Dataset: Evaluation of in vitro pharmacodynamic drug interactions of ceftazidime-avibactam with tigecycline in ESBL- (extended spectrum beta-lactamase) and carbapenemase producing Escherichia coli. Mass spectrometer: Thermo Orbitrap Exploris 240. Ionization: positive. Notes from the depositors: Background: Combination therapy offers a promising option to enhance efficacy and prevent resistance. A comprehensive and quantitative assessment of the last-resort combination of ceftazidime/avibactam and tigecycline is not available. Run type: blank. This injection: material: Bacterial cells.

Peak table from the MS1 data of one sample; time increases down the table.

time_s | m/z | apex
749 | 123.091 | 1.3e4
750 | 132.065 | 2.4e5
750 | 74.060 | 2.3e5
750 | 151.035 | 1.6e4
750 | 116.107 | 1.4e4
750 | 185.989 | 1.3e4
750 | 288.922 | 1.3e4
751 | 209.103 | 1.3e4
752 | 103.123 | 2.5e5
753 | 458.280 | 1.5e4
754 | 74.060 | 2.4e5
754 | 527.849 | 2.4e4
754 | 228.418 | 2.0e4
754 | 137.071 | 1.9e4
754 | 445.826 | 3.9e4
754 | 474.825 | 1.8e4
754 | 174.112 | 1.6e4
754 | 123.103 | 1.5e4
754 | 132.098 | 1.4e4
754 | 143.089 | 1.4e4
754 | 225.159 | 1.4e4
754 | 255.134 | 1.4e4
755 | 117.074 | 2.2e5
755 | 167.081 | 2.8e4
755 | 393.879 | 2.1e4
755 | 494.793 | 1.6e4
755 | 214.118 | 1.3e4
756 | 142.948 | 1.8e5
756 | 158.922 | 7.9e4
756 | 350.857 | 4.2e4
756 | 391.884 | 4.0e4
756 | 300.857 | 2.8e4
756 | 238.952 | 2.7e4
756 | 214.126 | 1.9e4
756 | 100.050 | 1.9e4
756 | 156.072 | 1.4e4
756 | 194.092 | 1.3e4
756 | 184.152 | 1.3e4
757 | 98.984 | 2.3e5
757 | 336.894 | 5.7e4
757 | 280.964 | 4.8e4
757 | 196.961 | 4.0e4
757 | 295.902 | 3.5e4
757 | 278.875 | 3.3e4
757 | 218.943 | 2.4e4
757 | 441.831 | 2.2e4
757 | 354.336 | 2.1e4
757 | 352.853 | 2.0e4
757 | 414.896 | 1.8e4
757 | 334.933 | 1.6e4
757 | 526.779 | 1.4e4
758 | 416.860 | 2.2e5
758 | 438.842 | 1.9e5
758 | 400.900 | 1.8e5
758 | 460.824 | 1.0e5
758 | 399.904 | 5.1e4
758 | 476.798 | 4.6e4
758 | 448.834 | 4.3e4
758 | 454.816 | 4.1e4
758 | 620.799 | 3.6e4
758 | 302.946 | 3.2e4
758 | 288.253 | 2.5e4
758 | 302.923 | 2.2e4
758 | 222.123 | 1.7e4
758 | 169.061 | 1.3e4
759 | 130.050 | 2.0e5
759 | 422.882 | 3.8e4
759 | 88.039 | 3.7e4
759 | 642.781 | 3.3e4
759 | 324.905 | 3.1e4
759 | 604.839 | 2.7e4
759 | 358.876 | 2.2e4
759 | 498.779 | 2.1e4
759 | 603.843 | 1.4e4
759 | 294.905 | 1.4e4
760 | 293.907 | 7.6e4
760 | 348.070 | 4.9e4
760 | 120.966 | 3.6e4
760 | 450.829 | 2.0e4
760 | 223.988 | 1.9e4
760 | 188.092 | 1.7e4
760 | 342.202 | 1.6e4
760 | 364.898 | 1.3e4
761 | 156.077 | 7.3e4
761 | 134.045 | 6.9e4
761 | 241.031 | 5.1e4
761 | 236.957 | 5.0e4
761 | 238.155 | 1.5e4
761 | 539.808 | 1.4e4
762 | 148.060 | 9.1e4
762 | 482.338 | 6.1e4
762 | 346.887 | 2.5e4
762 | 224.095 | 2.0e4
762 | 452.394 | 2.0e4
762 | 245.149 | 1.7e4
762 | 131.089 | 1.4e4
763 | 171.149 | 1.6e5
763 | 166.053 | 2.7e4
763 | 459.841 | 1.7e4
763 | 105.074 | 1.2e4
764 | 128.070 | 3.0e5
764 | 134.081 | 2.1e5
764 | 430.861 | 9.8e4
764 | 540.833 | 2.9e4
764 | 228.417 | 2.7e4
764 | 373.911 | 2.2e4
764 | 413.866 | 2.2e4
764 | 103.131 | 1.9e4
764 | 256.899 | 1.8e4
765 | 444.864 | 1.3e5
765 | 184.073 | 9.8e4
765 | 240.925 | 5.9e4
765 | 247.108 | 4.9e4
765 | 192.086 | 2.9e4
765 | 414.884 | 2.0e4
765 | 174.896 | 2.0e4
765 | 562.815 | 1.7e4
765 | 236.139 | 1.4e4
766 | 460.838 | 5.5e4
766 | 332.884 | 4.8e4
766 | 372.839 | 3.2e4
766 | 443.868 | 3.1e4
766 | 294.854 | 2.8e4
766 | 436.878 | 2.5e4
766 | 227.081 | 1.5e4
766 | 147.076 | 1.4e4
766 | 132.065 | 3.1e5
766 | 466.846 | 3.0e4
766 | 482.805 | 2.7e4
766 | 180.077 | 2.3e4
766 | 237.123 | 2.0e4
766 | 367.067 | 1.9e4
766 | 393.339 | 1.6e4
766 | 188.128 | 1.5e4
766 | 468.817 | 1.3e4
767 | 470.816 | 4.5e4
767 | 360.883 | 2.8e4
767 | 123.103 | 1.4e4
767 | 124.075 | 1.3e4
767 | 159.121 | 1.3e4
768 | 146.081 | 2.3e5
768 | 172.097 | 3.5e4
768 | 69.070 | 2.2e4
768 | 213.087 | 2.0e4
768 | 472.811 | 1.8e4
768 | 167.154 | 1.8e4
768 | 549.830 | 1.7e4
768 | 758.220 | 1.6e4
768 | 526.778 | 1.4e4
768 | 149.071 | 1.4e4
768 | 350.895 | 1.4e4
769 | 106.050 | 1.1e5
769 | 84.044 | 8.2e4
769 | 483.342 | 2.3e4
769 | 580.796 | 2.1e4
769 | 486.821 | 1.4e4
770 | 130.050 | 2.1e5
770 | 663.452 | 3.5e4
770 | 662.445 | 3.2e4
770 | 419.315 | 2.1e4
770 | 260.870 | 2.1e4
770 | 550.826 | 2.0e4
770 | 253.154 | 1.9e4
770 | 514.780 | 1.8e4
770 | 394.821 | 1.8e4
770 | 508.772 | 1.8e4
770 | 324.928 | 1.7e4
770 | 566.569 | 1.6e4
770 | 530.754 | 1.3e4
771 | 117.074 | 2.4e5
771 | 262.907 | 1.9e5
771 | 160.097 | 2.4e4
771 | 476.306 | 2.2e4
771 | 186.112 | 2.0e4
771 | 414.813 | 1.7e4
772 | 74.060 | 2.4e5
772 | 278.880 | 1.1e5
772 | 452.843 | 4.9e4
772 | 564.823 | 3.2e4
772 | 458.860 | 2.4e4
772 | 376.857 | 2.4e4
772 | 291.134 | 1.6e4
773 | 74.096 | 3.2e5
773 | 614.483 | 1.7e4
773 | 148.087 | 1.5e4
773 | 363.310 | 1.3e4
774 | 664.456 | 1.8e4
774 | 474.834 | 1.6e4
774 | 212.164 | 1.3e4
774 | 138.102 | 1.3e4
775 | 228.418 | 2.4e4
775 | 281.174 | 1.9e4
775 | 520.332 | 1.5e4
775 | 458.280 | 1.4e4
775 | 176.082 | 1.3e4
776 | 492.798 | 3.1e4
776 | 275.934 | 2.5e4
776 | 286.237 | 2.1e4
776 | 540.446 | 1.5e4
776 | 61.039 | 1.3e4
